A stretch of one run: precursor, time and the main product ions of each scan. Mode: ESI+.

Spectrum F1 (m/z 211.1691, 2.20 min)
69.034	81
69.070	147
81.070	159
83.050	112
83.086	112
93.070	79
95.086	353
107.086	190
109.065	123
109.101	999
119.086	203
121.101	97
123.080	135
123.117	120
133.101	186
135.117	738
137.096	183
149.132	65
151.112	119
151.148	129
175.148	171
193.159	133

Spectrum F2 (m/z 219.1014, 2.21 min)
129.070	125
131.086	292
134.956	43
141.070	173
157.065	179
158.073	74
159.080	261
169.065	171
170.073	62
174.068	477
175.075	149
186.067	125
189.091	999
190.094	105
191.106	60
192.962	73
201.091	383
202.094	47
219.102	422

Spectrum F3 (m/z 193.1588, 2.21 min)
55.055	96
69.034	120
69.070	175
81.070	182
83.050	220
83.086	110
93.070	94
95.086	455
107.086	317
109.065	163
109.101	769
119.086	443
121.101	320
123.081	345
123.117	114
133.101	392
135.117	999
137.096	314
149.133	199
151.112	130
175.148	488
193.159	893

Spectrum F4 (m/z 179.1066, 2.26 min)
91.055	40
93.070	123
95.050	25
105.070	84
107.086	312
109.101	31
113.964	28
119.086	46
121.065	53
133.101	545
134.104	29
134.956	51
135.117	33
137.096	22
150.951	35
151.112	31
161.096	263
179.107	999

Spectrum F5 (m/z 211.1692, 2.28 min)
67.055	94
69.034	71
69.071	165
81.070	143
83.050	110
83.086	98
93.070	71
95.086	344
107.086	182
109.065	111
109.101	999
119.086	166
121.101	103
123.081	122
123.117	92
133.101	195
135.117	681
137.096	174
151.112	122
151.148	133
175.148	146
193.159	114

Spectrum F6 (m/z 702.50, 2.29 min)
64.202	19
702.496	999

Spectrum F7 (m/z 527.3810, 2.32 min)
96.081	49
114.092	999
209.165	83
227.175	84
228.159	391
245.186	92
322.249	46
340.259	54
341.243	160
358.270	67

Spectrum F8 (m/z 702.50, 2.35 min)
64.205	31
702.496	999

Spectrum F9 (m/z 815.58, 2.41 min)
64.006	73
645.826	5
693.550	5
815.581	999

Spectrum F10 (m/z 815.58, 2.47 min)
64.003	29
64.007	55
321.325	6
453.165	6
815.580	999

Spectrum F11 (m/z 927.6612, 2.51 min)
927.661	999

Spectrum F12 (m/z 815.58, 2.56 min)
277.014	6
655.764	7
815.581	999

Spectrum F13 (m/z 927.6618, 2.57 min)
927.661	999

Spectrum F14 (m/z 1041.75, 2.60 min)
1040.291	7
1040.745	858
1041.748	999

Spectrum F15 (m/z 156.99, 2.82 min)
53.940	79
63.965	44
74.938	219
78.997	109
92.948	70
97.008	304
106.992	653
110.071	55
115.964	731
125.002	999
126.955	127
133.950	50
133.974	162
144.966	45

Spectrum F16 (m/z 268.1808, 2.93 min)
74.097	999
175.123	128
195.091	461
268.180	128

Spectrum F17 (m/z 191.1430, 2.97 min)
61.011	171
71.050	361
85.065	155
93.070	141
95.050	127
97.065	114
105.070	203
105.963	165
107.086	618
109.101	640
119.086	124
121.065	119
121.101	620
123.081	163
131.086	395
133.101	354
135.080	249
145.101	200
147.117	291
149.133	182
173.132	463
191.143	999

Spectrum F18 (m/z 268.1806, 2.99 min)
74.097	999
175.123	146
195.091	382
268.181	142

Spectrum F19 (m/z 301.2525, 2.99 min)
81.070	999
93.070	335
95.086	861
105.070	328
107.086	513
109.101	577
119.086	313
121.101	539
123.117	298
133.101	400
135.117	376
147.116	239
149.132	638
159.116	333
161.132	356
173.132	303
175.148	559
187.148	414
189.164	208
227.179	221
283.242	679
301.252	295

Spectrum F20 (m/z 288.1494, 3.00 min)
94.065	102
195.091	999
196.095	76
288.149	644

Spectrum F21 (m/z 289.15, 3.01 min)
94.065	96
195.092	999
196.095	219
289.152	221

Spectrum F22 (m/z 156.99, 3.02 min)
53.940	84
72.938	48
74.938	223
78.997	126
92.948	79
97.008	289
106.992	680
110.072	60
113.964	46
115.964	721
125.002	999
126.955	114
133.950	55
133.974	161
144.966	40

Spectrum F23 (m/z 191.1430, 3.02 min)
61.011	346
71.050	232
95.086	103
105.070	246
105.963	355
107.086	429
109.065	215
109.101	784
121.101	352
123.080	110
131.086	448
133.101	333
135.080	500
135.117	106
145.101	192
147.117	221
149.096	190
149.132	106
150.951	318
168.962	105
173.132	571
191.143	999

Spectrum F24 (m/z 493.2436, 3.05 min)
63.061	49
109.101	378
114.091	70
119.086	116
121.028	999
135.117	410
139.039	126
151.148	75
175.148	125
193.159	233
403.706	56
422.951	67

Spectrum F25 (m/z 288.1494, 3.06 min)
94.066	93
195.091	999
196.095	90
288.149	686

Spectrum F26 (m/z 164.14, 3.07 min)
55.935	80
72.938	111
84.960	50
90.948	81
107.085	32
113.964	467
118.942	19
131.974	156
164.143	999

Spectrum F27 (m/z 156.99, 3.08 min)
53.940	69
72.937	47
74.938	238
78.997	112
92.948	87
97.008	304
106.992	665
110.071	58
113.964	46
115.964	787
125.002	999
126.955	98
133.950	66
133.974	178

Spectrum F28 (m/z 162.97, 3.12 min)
55.935	72
72.938	87
84.960	999
90.948	88
102.970	106
107.086	55
113.964	398
121.958	110
131.974	110
139.982	75

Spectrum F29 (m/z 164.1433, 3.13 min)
55.935	71
72.938	126
84.960	53
90.948	85
105.935	31
113.964	450
119.085	28
131.974	131
164.143	999

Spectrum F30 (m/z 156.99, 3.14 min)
53.940	83
72.937	41
74.938	287
78.997	105
92.948	86
97.008	304
106.992	673
110.071	51
113.964	47
114.966	40
115.964	831
125.002	999
126.955	108
133.950	49
133.974	201
144.966	41

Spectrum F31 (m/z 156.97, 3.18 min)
53.940	79
72.938	55
74.938	260
78.997	98
92.948	105
97.008	314
106.992	643
110.071	58
113.964	53
114.966	42
115.964	999
125.002	992
126.955	112
133.950	52
133.974	234

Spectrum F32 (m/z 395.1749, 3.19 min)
98.097	999
182.153	142
311.117	526
312.120	41

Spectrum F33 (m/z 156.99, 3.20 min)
53.940	78
72.938	51
74.938	290
78.997	104
92.948	98
97.008	287
106.992	644
110.071	64
113.964	50
115.964	935
125.002	999
126.955	83
133.950	48
133.974	219
144.965	41

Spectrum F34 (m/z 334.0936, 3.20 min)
58.041	486
60.938	48
61.011	265
76.000	51
85.051	999
103.032	406
114.092	60
117.023	78
145.054	969
158.142	47
162.016	61
190.047	114
269.944	45

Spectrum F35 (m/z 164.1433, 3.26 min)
55.935	83
72.938	85
84.960	36
90.948	84
113.964	426
131.974	125
140.972	28
145.064	33
164.143	999

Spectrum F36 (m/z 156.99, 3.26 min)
53.940	74
72.938	42
74.938	275
78.997	122
92.948	89
97.008	302
106.992	683
110.071	57
113.964	47
115.964	869
125.002	999
126.955	102
133.950	52
133.974	187

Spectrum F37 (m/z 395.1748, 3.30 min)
98.097	999
182.154	171
311.117	555
312.120	55

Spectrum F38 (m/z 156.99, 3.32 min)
53.940	78
72.938	50
74.938	292
78.997	108
92.948	99
97.008	291
106.992	667
110.071	51
113.964	52
115.964	931
125.002	999
126.955	83
133.950	51
133.974	213

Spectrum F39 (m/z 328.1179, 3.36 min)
81.071	27
89.060	39
98.876	18
151.075	35
161.922	21
178.087	35
313.094	95
328.117	999

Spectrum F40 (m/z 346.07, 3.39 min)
66.034	44
114.092	270
204.992	60
318.073	269
346.068	999

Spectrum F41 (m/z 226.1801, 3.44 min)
55.055	242
57.071	242
67.055	190
69.071	260
71.086	135
81.070	610
83.086	651
93.070	262
95.086	487
97.065	162
97.101	437
107.086	395
111.081	160
114.091	138
121.101	330
124.112	178
135.117	125
138.127	140
163.148	480
180.174	999
181.159	146
226.180	287

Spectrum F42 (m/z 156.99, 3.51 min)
53.940	67
72.938	49
74.938	296
78.997	104
92.948	98
97.008	253
106.992	594
110.072	50
113.964	41
115.964	999
125.002	884
126.955	101
133.950	44
133.974	238

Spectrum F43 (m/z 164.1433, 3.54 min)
55.935	74
63.980	90
72.938	169
84.960	40
90.948	82
95.049	38
100.024	27
107.085	26
113.964	623
131.974	141
140.972	25
164.143	999

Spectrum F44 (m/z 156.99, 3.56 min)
53.940	69
72.938	48
74.938	302
78.997	121
92.948	109
97.008	293
106.992	651
110.071	52
113.964	42
115.964	999
125.002	992
126.955	83
133.950	50
133.974	226

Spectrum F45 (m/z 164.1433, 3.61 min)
55.935	57
72.938	162
90.948	85
100.024	25
107.086	26
113.964	556
131.974	178
164.143	999

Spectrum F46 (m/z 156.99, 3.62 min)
53.940	62
72.938	51
74.938	286
78.997	108
92.948	112
97.008	278
106.992	613
110.071	65
113.964	54
115.964	999
125.002	967
126.955	93
133.950	41
133.975	243

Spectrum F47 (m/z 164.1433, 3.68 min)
55.935	45
72.938	157
84.960	22
90.948	82
100.024	33
107.086	26
113.964	537
131.974	151
140.972	24
164.143	999

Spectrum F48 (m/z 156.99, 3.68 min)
53.940	66
72.938	45
74.938	332
78.997	100
92.948	113
97.008	275
106.992	595
110.071	61
113.964	46
115.964	999
125.002	941
126.955	88
133.950	53
133.974	248

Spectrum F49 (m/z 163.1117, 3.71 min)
69.034	134
72.938	91
79.055	48
83.050	45
84.960	318
90.948	67
91.055	49
93.070	344
105.070	93
107.086	941
108.089	42
113.964	387
119.086	96
121.065	48
121.101	370
121.957	50
131.974	97
135.081	58
135.117	999
136.120	59
145.101	431
163.112	739

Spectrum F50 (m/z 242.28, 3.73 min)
84.960	6
100.112	5
113.964	6
142.159	133
143.162	14
184.206	30
186.222	77
208.883	61
213.889	8
226.894	6
231.900	8
236.879	30
242.284	999

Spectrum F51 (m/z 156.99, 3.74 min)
53.940	57
74.938	263
78.997	98
92.948	115
97.008	274
106.992	528
110.071	45
113.964	46
115.964	999
125.003	813
126.955	64
133.950	41
133.975	220

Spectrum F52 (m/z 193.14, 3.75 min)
100.076	85
119.049	999
120.053	172
193.142	126

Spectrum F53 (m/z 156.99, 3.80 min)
53.940	48
74.938	293
78.997	91
92.948	108
97.008	232
106.992	528
110.071	43
113.964	44
115.964	999
125.002	772
126.955	68
133.974	231

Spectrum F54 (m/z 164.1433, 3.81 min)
55.935	52
72.938	155
84.960	26
90.948	65
100.024	34
107.085	28
113.964	530
131.974	149
164.143	999

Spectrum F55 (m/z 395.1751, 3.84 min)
98.097	999
99.100	49
182.153	198
311.117	528
312.120	49

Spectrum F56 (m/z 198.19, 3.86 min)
74.097	86
83.086	49
125.002	74
165.054	999
166.058	358
174.985	70

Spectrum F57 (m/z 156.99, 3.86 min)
53.940	49
72.938	48
74.938	285
78.997	94
92.948	101
97.008	239
106.992	522
110.071	40
113.964	46
115.964	999
125.002	828
126.955	75
133.950	46
133.974	241

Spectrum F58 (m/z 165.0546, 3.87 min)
72.938	132
84.946	43
90.948	64
109.065	43
113.964	434
115.964	999
116.972	249
120.081	80
131.974	117
133.974	172
142.967	503
165.054	574

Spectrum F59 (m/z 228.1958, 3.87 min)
55.055	131
67.055	272
69.070	155
81.070	315
83.086	397
85.065	42
93.070	89
95.086	999
96.089	44
97.101	183
107.086	44
109.101	593
111.080	43
119.086	97
133.101	47
147.117	42
151.148	43
175.148	177
212.066	108

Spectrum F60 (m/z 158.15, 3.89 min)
55.935	584
57.071	107
72.938	73
73.945	56
76.933	77
78.997	113
88.969	81
90.948	128
97.008	302
102.092	416
106.992	653
107.951	116
114.972	100
117.960	240
125.002	995
125.961	84
128.951	715
135.945	350
135.970	57
146.961	275
153.956	165
158.154	999

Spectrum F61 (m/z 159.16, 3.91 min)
55.935	871
57.071	289
72.938	131
73.945	79
76.933	109
88.969	142
90.948	189
102.092	999
103.095	98
106.992	82
107.951	165
113.964	78
114.972	145
117.960	369
125.002	114
125.961	124
128.951	991
135.945	524
135.970	74
146.961	379
153.956	248
159.157	399

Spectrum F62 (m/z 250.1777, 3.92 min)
185.928	47
202.903	35
203.881	41
203.938	234
204.929	51
208.944	183
226.897	33
226.929	57
226.954	270
250.178	999

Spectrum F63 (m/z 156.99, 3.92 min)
53.940	44
57.071	124
72.938	48
74.938	293
78.997	84
92.948	101
97.008	219
102.092	538
106.992	481
110.071	43
113.964	45
115.964	999
125.003	743
126.955	66
133.975	224

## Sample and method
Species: Euphorbiaceae
Instrument: Q-Exactive Plus
Preparation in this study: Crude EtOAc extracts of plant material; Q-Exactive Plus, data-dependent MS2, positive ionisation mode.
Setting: New Caledonia
Extract: ethyl acetate
Material: plant crude extract
Method: Q-Exactive Plus, ddMS2, positive mode
Title: New Caledonian Euphorbiaceae part1
Accession: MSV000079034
